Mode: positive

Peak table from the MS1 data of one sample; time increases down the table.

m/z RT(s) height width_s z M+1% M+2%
179.071 1159 4.1e0 4 - - -
128.041 1159 4.1e0 3 - - -
107.955 1159 1.3e1 4 - - -
160.998 1161 1.0e1 3 - - -
155.009 1161 1.8e1 5 - - -
124.955 1161 5.1e0 4 - - -
130.965 1162 1.6e1 5 - - -
193.935 1163 3.0e0 5 - - -
408.778 1164 6.1e0 5 - - -
160.991 1164 1.0e1 7 - - -
136.952 1164 3.0e0 6 - - -
107.955 1165 1.8e1 5 - - -
139.969 1166 1.6e1 4 - - -
281.059 1166 8.1e0 3 - - -
143.967 1167 2.7e1 4 - - -
201.013 1167 8.1e0 7 - - -
260.873 1167 4.1e0 4 - - -
